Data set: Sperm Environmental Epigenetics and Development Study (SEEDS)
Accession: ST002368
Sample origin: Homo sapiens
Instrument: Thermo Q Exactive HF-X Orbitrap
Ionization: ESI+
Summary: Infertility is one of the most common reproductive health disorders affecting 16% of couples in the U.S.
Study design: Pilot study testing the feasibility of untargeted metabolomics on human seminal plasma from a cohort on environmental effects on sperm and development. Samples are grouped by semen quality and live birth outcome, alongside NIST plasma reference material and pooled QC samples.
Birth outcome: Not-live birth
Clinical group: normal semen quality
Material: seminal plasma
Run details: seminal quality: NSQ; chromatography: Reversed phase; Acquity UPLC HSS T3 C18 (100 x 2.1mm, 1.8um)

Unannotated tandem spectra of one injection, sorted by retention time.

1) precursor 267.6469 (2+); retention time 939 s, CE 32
104.1072 / 196; 112.9912 / 172; 120.5192 / 121; 129.5247 / 306; 148.5323 / 1000; 157.5376 / 726; 164.5451 / 164; 184.0737 / 297; 258.6416 / 237; 267.6469 / 555

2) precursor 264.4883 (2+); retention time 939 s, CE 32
146.9744 / 181; 206.8673 / 185; 220.4448 / 213; 224.8771 / 182; 227.4518 / 1000; 227.9525 / 277; 234.4616 / 445; 236.4567 / 520; 236.9553 / 177; 243.4645 / 189

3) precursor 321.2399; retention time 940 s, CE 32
57.0705 / 44; 86.0965 / 55; 104.1069 / 59; 204.8741 / 60; 206.8899 / 79; 220.8733 / 51; 222.8829 / 93; 289.1809 / 42; 306.9427 / 101; 321.2446 / 1000

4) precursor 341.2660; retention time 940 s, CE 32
57.0704 / 101; 71.0857 / 78; 85.1011 / 49; 86.0965 / 61; 95.0853 / 46; 104.1075 / 96; 184.0732 / 67; 254.0104 / 108; 271.0108 / 42; 341.2697 / 1000

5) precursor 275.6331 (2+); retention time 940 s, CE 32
57.0697 / 424; 71.0854 / 394; 95.0857 / 422; 104.1075 / 338; 149.5487 / 479; 237.9928 / 358; 256.0038 / 1000; 275.6310 / 351; 312.0289 / 686; 330.0389 / 432

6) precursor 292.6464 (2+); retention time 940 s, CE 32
57.0702 / 599; 71.0857 / 511; 85.1013 / 325; 95.0853 / 478; 104.1072 / 395; 240.1002 / 567; 256.0216 / 745; 312.0252 / 363; 314.0301 / 1000; 315.0292 / 329

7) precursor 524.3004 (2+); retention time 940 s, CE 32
86.0965 / 277; 104.1071 / 1000; 184.0735 / 892; 282.0049 / 220; 478.3287 / 424; 479.3333 / 178; 496.3382 / 339; 524.3012 / 130; 552.2601 / 386; 553.2585 / 100

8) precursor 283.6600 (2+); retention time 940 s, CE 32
104.1071 / 141; 112.9911 / 114; 129.5246 / 202; 148.5323 / 732; 157.5376 / 464; 164.5457 / 83; 184.0735 / 207; 258.6420 / 197; 267.6470 / 1000; 268.1486 / 234

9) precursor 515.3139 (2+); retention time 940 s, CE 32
86.0965 / 107; 104.1071 / 1000; 105.1108 / 36; 180.9571 / 33; 184.0735 / 35; 313.2739 / 48; 478.3376 / 113; 485.7771 / 88; 515.3139 / 451; 926.5262 / 42

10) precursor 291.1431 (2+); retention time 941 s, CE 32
57.0702 / 366; 71.0857 / 322; 95.0857 / 308; 104.1071 / 313; 149.5490 / 468; 256.0033 / 1000; 266.6285 / 282; 275.6320 / 541; 312.0297 / 671; 330.0404 / 420

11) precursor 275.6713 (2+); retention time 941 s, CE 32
57.0702 / 359; 71.0856 / 300; 95.0857 / 241; 104.1071 / 362; 149.5490 / 435; 156.0195 / 215; 156.5193 / 186; 256.0032 / 1000; 312.0295 / 459; 330.0402 / 348

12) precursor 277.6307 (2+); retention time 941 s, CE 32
57.0704 / 258; 72.9375 / 275; 190.8738 / 248; 191.8811 / 165; 206.8681 / 154; 208.8843 / 494; 235.1694 / 1000; 240.1001 / 191; 258.0184 / 161; 316.0280 / 204

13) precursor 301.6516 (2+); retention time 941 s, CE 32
86.0958 / 171; 102.0910 / 225; 141.0902 / 151; 193.0532 / 152; 218.8637 / 178; 254.8425 / 154; 255.8400 / 172; 256.0064 / 182; 287.0216 / 1000; 314.0266 / 302

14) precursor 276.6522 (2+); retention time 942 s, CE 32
57.0701 / 309; 71.0856 / 255; 72.9372 / 308; 190.8742 / 319; 208.8837 / 762; 219.9506 / 264; 235.1690 / 1000; 256.0129 / 301; 314.0288 / 323; 449.1971 / 262

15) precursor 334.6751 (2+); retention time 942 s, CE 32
86.0960 / 466; 99.0796 / 859; 104.1067 / 357; 161.0112 / 605; 173.0107 / 409; 200.8786 / 425; 240.0976 / 373; 303.1432 / 437; 320.9275 / 428; 478.3288 / 1000

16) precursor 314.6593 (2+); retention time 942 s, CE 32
57.0702 / 1000; 58.0734 / 262; 71.0857 / 795; 72.0889 / 297; 81.0700 / 245; 83.0856 / 249; 85.1013 / 544; 95.0858 / 407; 109.1010 / 258; 256.0236 / 383

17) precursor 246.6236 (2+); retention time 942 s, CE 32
136.9312 / 509; 154.9423 / 333; 183.9128 / 264; 201.0172 / 253; 210.9678 / 302; 213.9585 / 253; 215.0878 / 247; 219.0266 / 360; 233.0437 / 543; 449.1964 / 1000

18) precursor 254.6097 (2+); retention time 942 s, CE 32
57.0704 / 322; 80.9481 / 294; 84.9594 / 395; 194.9977 / 228; 195.9463 / 283; 213.0103 / 324; 213.9562 / 1000; 222.9946 / 406; 241.0478 / 333; 269.9821 / 229

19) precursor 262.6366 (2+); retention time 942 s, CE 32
136.9312 / 306; 154.9418 / 219; 172.9530 / 60; 192.9577 / 150; 210.9678 / 176; 228.9788 / 85; 431.1871 / 213; 449.1975 / 1000; 450.2006 / 175; 463.2199 / 65

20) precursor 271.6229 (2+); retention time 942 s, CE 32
57.0701 / 115; 71.0858 / 97; 95.0854 / 86; 185.9462 / 167; 213.9413 / 605; 215.9567 / 1000; 216.9536 / 95; 228.9393 / 72; 239.9572 / 83; 269.9734 / 141

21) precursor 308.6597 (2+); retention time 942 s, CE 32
57.0701 / 385; 71.0858 / 320; 95.0849 / 251; 190.8743 / 300; 208.8842 / 494; 240.0995 / 432; 256.0245 / 492; 262.8928 / 268; 314.0309 / 1000; 332.0359 / 281

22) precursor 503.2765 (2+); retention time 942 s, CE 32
104.1072 / 579; 120.9661 / 778; 164.0083 / 767; 184.0736 / 620; 271.9827 / 415; 340.2934 / 799; 460.2527 / 1000; 478.3250 / 183; 496.3404 / 386; 510.2120 / 272

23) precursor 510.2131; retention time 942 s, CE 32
184.0744 / 47; 185.9469 / 65; 213.9410 / 259; 215.9566 / 444; 228.9406 / 106; 243.9287 / 31; 253.9722 / 42; 269.9677 / 107; 271.9831 / 1000; 510.2102 / 164

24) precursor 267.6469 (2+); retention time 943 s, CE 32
57.0699 / 271; 95.0856 / 410; 106.9639 / 296; 109.1023 / 273; 148.5322 / 607; 157.5380 / 529; 195.9449 / 273; 213.9564 / 1000; 226.9407 / 284; 269.9838 / 328

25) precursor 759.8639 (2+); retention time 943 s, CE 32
405.8740 / 113; 435.9203 / 104; 439.9154 / 230; 453.9297 / 118; 596.8954 / 165; 597.8992 / 77; 598.8904 / 1000; 599.8920 / 300; 757.8683 / 158; 920.8348 / 116

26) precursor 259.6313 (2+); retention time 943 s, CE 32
136.9318 / 309; 154.9425 / 210; 175.1119 / 379; 185.9276 / 214; 210.9658 / 248; 213.9595 / 285; 215.0401 / 818; 245.0501 / 1000; 457.2028 / 350; 475.2141 / 710

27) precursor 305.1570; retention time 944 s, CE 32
67.9351 / 112; 201.8657 / 126; 202.8734 / 320; 203.8802 / 106; 218.8683 / 411; 219.8743 / 136; 220.8840 / 498; 234.8986 / 70; 290.9633 / 125; 305.1591 / 1000

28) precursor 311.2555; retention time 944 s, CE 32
57.0703 / 14; 73.0466 / 12; 80.9478 / 19; 107.0536 / 12; 218.8693 / 13; 225.0452 / 28; 241.0395 / 14; 256.0065 / 11; 296.9110 / 11; 311.2527 / 1000

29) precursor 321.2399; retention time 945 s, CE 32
80.9477 / 595; 203.8703 / 300; 204.8733 / 847; 206.8878 / 891; 220.8713 / 475; 221.8838 / 301; 222.8819 / 1000; 233.0720 / 424; 289.1772 / 700; 306.9429 / 871

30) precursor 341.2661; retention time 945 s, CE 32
341.2661 / 1000

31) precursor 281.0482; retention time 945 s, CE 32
67.0547 / 553; 80.9480 / 691; 81.0699 / 803; 95.0859 / 1000; 109.1005 / 679; 165.0912 / 842; 180.8905 / 969; 226.8909 / 706; 238.8925 / 659; 263.2348 / 497

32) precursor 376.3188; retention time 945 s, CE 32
80.9477 / 22; 149.0570 / 14; 348.4057 / 18; 376.3199 / 1000

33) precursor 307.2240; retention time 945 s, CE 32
67.9352 / 341; 80.9476 / 297; 202.8741 / 369; 204.8756 / 375; 206.8913 / 342; 218.8662 / 350; 220.8850 / 1000; 221.8770 / 264; 222.8838 / 528; 278.8547 / 373

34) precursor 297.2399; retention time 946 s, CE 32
73.0462 / 60; 95.0839 / 56; 253.8650 / 122; 265.0161 / 69; 268.8193 / 105; 281.0492 / 152; 283.0313 / 271; 283.9077 / 52; 285.0462 / 55; 297.2364 / 1000

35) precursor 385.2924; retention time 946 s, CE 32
80.9479 / 10; 385.2928 / 1000

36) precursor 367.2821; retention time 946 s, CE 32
80.9476 / 71; 81.0701 / 28; 95.0860 / 54; 109.1010 / 34; 123.1180 / 28; 159.1182 / 28; 229.2033 / 29; 267.9121 / 31; 338.9348 / 48; 367.2789 / 1000

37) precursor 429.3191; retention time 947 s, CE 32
80.9478 / 6; 169.1206 / 8; 171.0055 / 6; 189.0164 / 6; 301.1422 / 18; 317.1361 / 21; 359.0262 / 5; 429.3253 / 1000

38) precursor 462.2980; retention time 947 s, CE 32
54.8977 / 283; 80.9477 / 924; 290.2859 / 928; 308.2946 / 1000; 444.2873 / 404

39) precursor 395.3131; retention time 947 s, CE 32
80.9480 / 574; 163.8290 / 235; 395.3117 / 1000

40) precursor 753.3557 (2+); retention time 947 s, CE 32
439.9183 / 684; 453.9291 / 178; 584.9111 / 136; 596.9011 / 121; 598.8889 / 1000; 599.8863 / 375; 600.8832 / 125; 711.8230 / 154; 757.8621 / 139; 814.7701 / 179

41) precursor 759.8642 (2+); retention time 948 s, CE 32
405.8738 / 114; 435.9227 / 114; 439.9149 / 224; 453.9277 / 127; 596.8953 / 177; 597.9011 / 85; 598.8910 / 1000; 599.8917 / 319; 757.8672 / 178; 920.8315 / 109

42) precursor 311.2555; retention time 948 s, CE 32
57.0702 / 30; 80.9478 / 31; 81.0699 / 28; 95.0854 / 36; 121.1001 / 23; 141.1278 / 31; 183.1382 / 35; 225.0423 / 58; 279.2300 / 34; 311.2514 / 1000

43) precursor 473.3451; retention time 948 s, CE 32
72.0435 / 5; 80.9479 / 15; 473.3456 / 1000

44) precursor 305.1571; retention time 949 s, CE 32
67.9350 / 104; 201.8648 / 122; 202.8732 / 316; 203.8789 / 101; 218.8682 / 365; 219.8743 / 130; 220.8842 / 495; 234.8997 / 86; 290.9621 / 132; 305.1595 / 1000

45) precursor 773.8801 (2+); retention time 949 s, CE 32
439.9137 / 510; 584.9072 / 284; 596.8945 / 153; 598.8906 / 1000; 599.8974 / 341; 612.8975 / 177; 757.8672 / 409; 758.8730 / 179; 916.8398 / 271; 917.8270 / 137

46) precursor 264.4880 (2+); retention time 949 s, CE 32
146.9746 / 209; 208.8831 / 236; 220.4441 / 251; 227.4510 / 1000; 227.9516 / 461; 234.4598 / 473; 234.9602 / 222; 236.4576 / 484; 236.9559 / 222; 243.4668 / 223

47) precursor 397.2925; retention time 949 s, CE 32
80.9477 / 1000; 94.9808 / 287; 302.8088 / 341

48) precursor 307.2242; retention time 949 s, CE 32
80.9475 / 437; 202.8740 / 611; 204.8733 / 435; 218.8683 / 314; 219.8680 / 262; 220.8815 / 1000; 221.8818 / 276; 222.8829 / 579; 242.9061 / 233; 278.8518 / 337

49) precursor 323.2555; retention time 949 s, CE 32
72.9373 / 299; 84.9373 / 183; 190.8735 / 470; 206.8687 / 308; 208.8835 / 1000; 218.8659 / 245; 220.8818 / 232; 224.8789 / 164; 308.9340 / 624; 323.2603 / 562

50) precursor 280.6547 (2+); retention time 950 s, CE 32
104.1070 / 281; 112.9909 / 149; 129.5244 / 280; 148.5322 / 875; 157.5375 / 646; 184.0732 / 358; 240.0995 / 194; 271.6485 / 199; 280.6544 / 1000; 321.2117 / 154

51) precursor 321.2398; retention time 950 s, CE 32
80.9482 / 78; 95.0861 / 43; 188.8780 / 58; 204.8739 / 104; 206.8885 / 116; 220.8683 / 69; 222.8856 / 100; 289.1814 / 63; 306.9399 / 160; 321.2438 / 1000

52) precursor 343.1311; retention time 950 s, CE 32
85.1018 / 35; 202.8737 / 29; 240.2300 / 105; 283.2597 / 83; 294.9576 / 44; 329.1772 / 37; 343.1266 / 1000

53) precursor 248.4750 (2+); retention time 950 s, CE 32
99.0803 / 988; 159.0653 / 1000; 170.9581 / 540; 188.9687 / 729; 202.8961 / 658; 202.9823 / 490; 217.0135 / 469; 220.9041 / 729; 227.4527 / 774; 236.4574 / 689

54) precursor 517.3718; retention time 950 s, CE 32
80.9481 / 86; 104.1067 / 65; 122.0619 / 41; 190.8739 / 37; 459.2581 / 68; 475.2108 / 51; 517.3766 / 1000

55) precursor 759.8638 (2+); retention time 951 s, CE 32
405.8748 / 117; 435.9224 / 104; 439.9160 / 258; 453.9291 / 108; 596.8970 / 155; 597.8979 / 86; 598.8915 / 1000; 599.8918 / 317; 757.8702 / 198; 920.8356 / 101

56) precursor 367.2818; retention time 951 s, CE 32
80.9477 / 67; 220.8721 / 50; 338.9289 / 81; 367.2831 / 1000

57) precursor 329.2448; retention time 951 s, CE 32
77.1096 / 41; 80.9481 / 83; 82.9449 / 51; 98.9843 / 1000; 114.9466 / 39; 174.9926 / 190; 176.9900 / 82; 294.9622 / 66; 300.9501 / 84; 329.2495 / 656

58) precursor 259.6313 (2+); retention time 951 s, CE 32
136.9313 / 372; 154.9419 / 267; 210.9669 / 276; 213.9604 / 264; 215.0402 / 898; 219.8774 / 270; 245.0507 / 1000; 246.0530 / 192; 457.2035 / 344; 475.2133 / 926

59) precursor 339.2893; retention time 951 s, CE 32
55.0546 / 487; 67.0545 / 422; 69.0700 / 1000; 81.0700 / 599; 83.0856 / 779; 95.0856 / 804; 97.1014 / 553; 109.1013 / 426; 121.1014 / 388; 135.1171 / 321

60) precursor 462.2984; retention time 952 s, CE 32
155.0111 / 1000; 265.2512 / 391; 308.2941 / 561; 462.2918 / 900
